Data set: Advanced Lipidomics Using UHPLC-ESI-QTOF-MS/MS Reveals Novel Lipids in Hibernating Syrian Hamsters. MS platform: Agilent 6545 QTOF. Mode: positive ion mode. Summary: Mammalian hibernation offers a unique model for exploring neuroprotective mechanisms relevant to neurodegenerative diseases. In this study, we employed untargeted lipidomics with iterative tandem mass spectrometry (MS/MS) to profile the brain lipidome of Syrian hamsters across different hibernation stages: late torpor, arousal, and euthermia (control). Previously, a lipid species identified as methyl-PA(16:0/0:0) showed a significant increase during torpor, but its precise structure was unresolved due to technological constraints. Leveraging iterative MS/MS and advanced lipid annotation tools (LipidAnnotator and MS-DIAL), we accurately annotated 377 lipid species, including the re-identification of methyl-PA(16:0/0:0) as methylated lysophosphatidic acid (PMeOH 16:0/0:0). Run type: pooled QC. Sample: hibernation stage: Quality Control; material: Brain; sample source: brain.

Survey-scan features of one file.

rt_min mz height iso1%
4.45 401.342 6.5e3 -
4.45 904.692 1.1e3 51
4.45 856.566 7.2e2 -
4.47 923.571 1.9e3 114
4.47 616.050 1.8e3 109
4.47 573.410 1.4e3 -
4.47 419.275 7.6e2 -
4.49 822.528 9.8e2 49
4.49 562.386 9.7e2 -
4.49 840.537 9.5e2 -
4.49 178.125 9.0e2 -
4.49 860.666 8.4e2 64
4.50 521.431 1.2e3 -
4.52 126.111 1.9e3 -
4.52 413.266 1.8e3 -
4.54 152.107 8.3e2 -
4.55 472.411 2.1e3 38
4.55 672.769 1.3e3 63
4.55 816.639 1.0e3 56
4.57 377.329 1.2e3 -
4.57 167.154 1.1e3 -
4.57 764.541 1.1e3 62
4.57 1086.017 9.7e2 86
4.57 1075.023 7.7e2 112
4.57 566.427 7.2e2 -
4.59 531.371 2.3e3 -
4.59 276.144 1.6e3 -
4.59 748.547 1.2e3 53
4.59 399.317 1.2e3 -
4.59 497.425 1.1e3 -
4.59 358.368 1.1e3 -
4.59 1064.034 1.0e3 88
4.59 473.318 7.5e2 -
4.60 603.451 3.9e3 33
4.60 567.381 1.3e3 -
4.60 772.613 1.0e3 47
4.60 545.398 9.0e2 -
4.60 507.413 8.7e2 -
4.62 494.360 1.2e3 -
4.62 798.527 9.0e2 -
4.64 824.523 1.3e3 -
4.65 728.587 1.2e3 60
4.65 547.367 9.1e2 -
4.65 816.539 8.8e2 56
4.67 629.467 1.6e3 57
4.67 571.420 7.5e2 -
4.69 370.432 1.1e3 -
4.70 101.107 1.5e3 -
4.70 684.561 1.1e3 49
4.72 790.559 2.1e3 49
4.72 975.666 1.7e3 79
4.72 581.452 1.2e3 53
4.74 934.639 2.0e3 77
4.75 241.003 1.5e3 -
4.77 822.563 2.8e3 54
4.77 640.536 1.1e3 55
4.77 214.253 9.7e2 -
4.79 356.353 1.2e3 -
4.79 885.550 1.1e3 49
4.80 838.553 1.3e3 45
4.80 178.126 8.8e2 -
4.82 399.349 1.1e3 -
4.82 820.544 8.6e2 53
4.82 776.231 8.3e2 -
4.84 772.549 1.1e3 45
4.84 382.368 8.2e2 -
4.84 817.258 7.9e2 -
4.85 477.368 3.1e3 -
4.85 190.942 2.6e3 -
4.85 762.507 2.0e3 57
4.85 596.509 1.5e3 52
4.85 775.567 9.6e2 -
4.87 798.563 3.6e3 53
4.87 814.557 2.1e3 57
4.87 848.578 1.7e3 49
4.87 780.552 9.0e2 -
4.87 710.443 8.8e2 122
4.89 834.528 2.2e3 -
4.89 105.029 1.4e3 -
4.89 140.126 1.0e3 -
4.89 778.501 9.8e2 68
4.89 385.272 8.7e2 -
4.89 864.574 7.9e2 66
4.90 796.546 1.3e3 44
4.92 419.315 3.3e3 39
4.94 552.483 1.4e3 51
4.94 940.468 1.1e3 86
4.94 951.460 8.9e2 82
4.95 824.577 2.1e3 51
4.95 849.506 1.8e3 -
4.95 850.518 1.6e3 41
4.95 738.507 1.6e3 -
4.95 840.572 1.3e3 -
4.95 835.531 1.1e3 -
4.95 889.499 8.9e2 50
4.97 580.433 1.4e3 -
4.97 478.372 1.0e3 -
4.97 767.495 9.6e2 -
4.97 234.185 8.9e2 -
4.97 441.297 8.2e2 -
4.97 169.133 8.2e2 -
4.99 1086.046 3.3e3 109
4.99 1108.029 2.7e3 120
4.99 1119.020 2.3e3 116
4.99 396.394 2.2e3 33
4.99 788.522 1.8e3 61
4.99 1141.000 1.6e3 115
5.00 1097.037 2.5e3 107
5.00 1130.011 2.0e3 99
5.00 521.431 1.1e3 -
5.00 606.451 8.1e2 -
5.02 802.595 2.4e3 62
5.02 508.457 1.6e3 41
5.04 764.523 2.5e3 47
5.04 804.516 1.1e3 -
5.05 1065.041 6.6e3 103
5.05 1087.025 5.4e3 108
5.05 1098.015 5.0e3 95
5.05 657.234 4.9e3 34
5.05 1076.032 4.2e3 110
5.05 1109.508 3.9e3 30
5.05 1119.997 2.8e3 113
5.05 1110.009 2.4e3 -
5.05 571.398 1.2e3 42
5.05 1130.986 1.0e3 122
5.05 638.583 9.3e2 38
5.05 1494.827 9.3e2 88
5.05 1472.846 8.3e2 69
5.05 1213.967 8.2e2 108
5.07 488.394 1.3e3 -
5.07 654.576 8.4e2 -
5.09 520.483 3.1e3 28
5.09 462.431 9.3e2 -
5.09 131.162 7.8e2 -
5.10 409.328 7.6e3 27
5.10 423.345 3.3e3 -
5.10 425.304 1.8e3 -
5.10 387.347 9.8e2 -
5.10 760.549 9.0e2 -
5.10 529.422 8.5e2 -
5.12 464.430 1.8e3 32
5.12 481.400 1.3e3 -
5.12 163.968 9.5e2 -
5.15 435.345 7.6e2 -
5.15 202.962 7.4e2 -
5.17 746.513 1.5e3 46
5.19 223.116 3.0e3 -
5.20 818.590 1.7e3 -
5.22 521.431 1.5e3 -
5.22 575.397 8.6e2 -
5.22 463.378 7.5e2 -
5.24 532.483 2.3e3 37
5.24 420.404 9.2e2 -
5.25 254.138 8.4e2 -
5.27 772.527 2.0e3 55
5.27 722.510 1.8e3 52
5.29 822.564 1.1e3 -
5.29 461.430 9.1e2 -
5.30 802.594 1.8e3 64
5.30 198.185 1.7e3 -
5.30 810.527 7.2e2 -
5.32 880.512 5.4e3 59
5.32 924.474 1.2e3 56
5.32 116.144 1.1e3 -
5.34 902.493 1.6e3 69
5.35 110.096 2.9e3 -
5.35 508.483 1.5e3 34
5.37 748.527 3.8e3 46
5.37 774.564 3.2e3 50
5.37 568.457 1.9e3 42
5.37 520.483 1.9e3 -
5.37 647.503 9.4e2 -
5.37 860.543 8.9e2 51
5.39 962.481 1.6e3 89
5.39 951.491 1.4e3 84
5.39 780.517 1.4e3 -
5.39 213.009 1.3e3 -
5.39 984.459 1.2e3 88
5.39 973.472 1.2e3 86
5.39 940.498 1.1e3 75
5.42 130.159 5.3e3 -
5.42 760.549 1.2e3 47
5.42 825.582 9.9e2 -
5.44 631.482 3.6e3 36
5.44 597.488 1.9e3 39
5.44 1566.847 1.4e3 90
5.44 595.411 1.1e3 -
5.44 477.390 7.4e2 -
5.45 476.446 2.5e3 41
5.45 919.493 2.0e3 89
5.45 1544.865 1.5e3 93
5.45 786.525 7.8e2 -
5.45 366.139 7.7e2 -
5.45 498.427 7.4e2 -
5.49 856.512 1.6e3 54
5.49 711.494 1.5e3 40
5.49 814.559 1.3e3 -
5.49 699.245 7.4e2 -
5.50 657.498 4.2e3 47
5.50 850.594 1.3e3 59
5.50 815.561 1.1e3 -
5.50 621.427 1.1e3 -
5.52 148.097 4.6e3 -
5.52 930.485 2.5e3 92
5.52 457.320 1.2e3 -
5.52 836.542 8.9e2 70
5.52 744.553 8.5e2 67
5.52 985.442 7.3e2 102
5.54 1181.751 7.4e3 67
5.54 963.458 7.1e3 89
5.54 1203.733 6.8e3 61
5.54 974.449 3.1e3 95
5.54 728.602 2.0e3 51
5.54 1057.431 1.8e3 112
5.54 409.320 1.6e3 35
5.54 395.305 1.5e3 -
5.54 865.549 1.3e3 -
5.54 423.337 1.2e3 -
5.54 292.103 1.1e3 -
5.54 274.092 1.1e3 -
5.54 726.544 9.7e2 63
5.54 1163.740 8.3e2 64
5.54 454.156 7.6e2 -
5.54 1151.403 7.4e2 85
5.55 1046.439 1.2e3 107
5.55 448.350 1.1e3 -
5.55 1384.830 9.3e2 91
5.55 949.463 8.1e2 72
5.57 165.055 1.0e3 -
5.59 124.112 1.9e3 -
5.59 742.581 1.1e3 38
5.59 724.571 8.5e2 -
5.60 509.431 3.0e3 41
5.60 700.571 2.3e3 45
5.60 798.563 1.4e3 46
5.60 722.554 1.1e3 -
5.60 780.522 8.4e2 48
5.62 748.527 2.9e3 45
5.62 830.529 9.9e2 40
5.62 840.574 7.3e2 64
5.64 505.396 4.7e3 42
5.64 790.538 3.9e3 46
5.64 842.589 1.3e3 43
5.65 447.347 3.7e3 -
5.65 826.594 2.0e3 45
5.65 623.503 1.5e3 -
5.65 812.541 1.2e3 53
5.67 508.483 1.6e3 -
5.67 469.328 9.6e2 -
5.67 795.517 8.9e2 -
5.67 808.546 7.2e2 -
5.69 1494.826 1.0e3 84
5.69 796.548 8.6e2 -
5.69 1472.843 7.5e2 86
5.70 298.346 1.1e3 -
5.72 534.499 7.9e3 39
5.72 476.446 1.4e3 41
5.72 445.380 9.1e2 -
5.72 783.536 8.8e2 -
5.74 824.578 1.4e3 57
5.74 226.134 8.9e2 -
5.75 806.534 2.1e3 58
5.75 427.381 1.0e3 -
5.77 766.537 3.9e3 47
5.77 485.432 2.1e3 34
5.77 468.453 9.1e2 -
5.77 828.515 7.4e2 57
5.79 726.587 3.2e3 49
5.79 748.568 1.5e3 49
5.79 804.609 1.2e3 51
5.79 850.508 1.0e3 51
5.79 708.576 7.7e2 -
5.79 1122.545 7.3e2 79
5.80 726.543 1.2e3 56
5.80 1100.061 9.4e2 102
5.80 744.555 8.1e2 60
5.82 425.339 3.2e3 42
5.82 385.346 2.8e3 27
5.82 469.364 2.0e3 38
5.82 827.689 1.8e3 65
5.82 764.524 1.2e3 49
5.82 489.404 1.2e3 -
5.84 782.533 1.9e3 -
5.84 367.335 1.1e3 -
5.85 883.532 4.8e3 51
5.85 905.514 4.5e3 53
5.85 927.497 2.2e3 61
5.85 900.558 2.0e3 50
5.85 171.156 9.2e2 -
5.87 749.531 1.2e3 -
5.87 1079.056 8.5e2 107
5.89 562.566 7.5e2 -
5.92 340.357 4.0e3 24
5.92 748.528 2.8e3 -
5.92 112.095 1.3e3 -
5.92 788.521 8.8e2 48
5.92 608.466 8.8e2 -
5.94 697.525 1.4e3 45
5.95 516.426 2.0e3 -
5.95 170.998 8.5e2 -
5.97 645.498 7.4e2 -
5.99 649.518 1.4e3 -
5.99 931.529 7.6e2 55
6.00 678.506 1.5e3 58
6.00 445.374 9.7e2 36
6.02 612.556 1.4e3 -
6.02 671.514 9.0e2 -
6.04 876.559 6.4e3 45
6.04 985.499 2.6e3 48
6.04 1091.443 2.5e3 51
6.04 945.484 1.8e3 47
6.04 853.570 1.5e3 49
6.04 774.544 1.4e3 -
6.04 917.585 1.3e3 -
6.04 925.478 1.1e3 57
6.04 639.497 1.0e3 45
6.04 839.480 9.9e2 -
6.04 1001.490 8.3e2 52
6.04 897.487 7.8e2 -
6.04 396.306 7.6e2 -
6.04 1011.494 7.6e2 67
6.04 558.451 7.5e2 -
6.05 623.503 3.8e3 40
6.05 812.542 2.3e3 44
6.05 817.499 1.8e3 44
6.05 795.517 1.4e3 50
6.05 793.554 1.1e3 52
6.05 988.474 8.2e2 -
6.07 566.525 3.5e3 41
6.07 694.523 7.9e2 -
6.09 549.488 2.2e3 49
6.09 739.526 9.9e2 58
6.09 672.528 7.6e2 -
6.10 775.547 7.8e2 -
6.12 776.574 2.6e3 47
6.12 820.605 1.2e3 62
6.14 662.511 1.4e3 43
6.14 778.539 1.3e3 80
6.14 1251.837 1.0e3 90
6.15 701.559 8.2e3 39
6.15 864.584 2.1e3 62
6.15 1011.514 1.7e3 44
6.15 804.609 1.5e3 48
6.15 951.493 1.3e3 44
6.15 1117.459 1.3e3 69
6.15 971.500 1.0e3 59
6.17 929.512 8.3e3 51
6.17 902.574 5.6e3 50
6.17 557.450 2.4e3 -
6.17 906.524 2.2e3 -
6.17 838.559 2.1e3 51
6.17 649.518 2.1e3 45
6.17 437.353 1.6e3 -
6.17 821.533 1.2e3 55
6.17 943.601 1.2e3 67
6.17 723.538 9.4e2 -
6.17 950.489 8.1e2 -
6.17 728.600 7.6e2 -
6.19 936.622 7.8e3 66
6.19 884.543 7.2e3 -
6.19 605.455 6.1e3 37
6.19 409.320 4.2e3 29
6.19 423.336 3.4e3 33
6.19 429.289 3.3e3 32
6.19 443.305 3.1e3 36
6.19 704.522 3.1e3 46
6.19 900.551 2.6e3 53
6.19 457.320 2.6e3 31
6.19 843.514 1.3e3 44
6.19 874.459 1.1e3 50
6.19 762.575 1.1e3 52
6.19 1249.190 1.1e3 91
6.19 826.593 9.9e2 -
6.19 876.584 8.8e2 -
6.19 866.906 7.9e2 -
6.19 865.496 7.9e2 -
6.20 1546.882 7.0e3 91
6.20 395.305 4.5e3 22
6.20 830.494 3.1e3 56
6.20 1590.845 2.0e3 78
6.20 691.562 1.5e3 47
6.20 366.140 1.3e3 -
6.20 806.918 1.1e3 77
6.20 415.274 1.0e3 -
6.20 733.570 1.0e3 73
6.20 654.523 9.1e2 65
6.20 1260.179 8.9e2 150
6.20 573.462 8.0e2 -
6.20 900.723 7.6e2 -
6.20 741.574 7.6e2 52
6.20 864.651 7.5e2 -
6.22 1568.864 8.2e3 89
6.22 829.569 6.2e3 48
6.22 103.131 2.2e3 -
6.22 900.892 1.6e3 86
6.22 1181.750 1.3e3 73
6.22 928.506 1.3e3 -
6.22 569.383 1.2e3 35
6.22 750.542 1.2e3 57
6.22 889.900 1.1e3 87
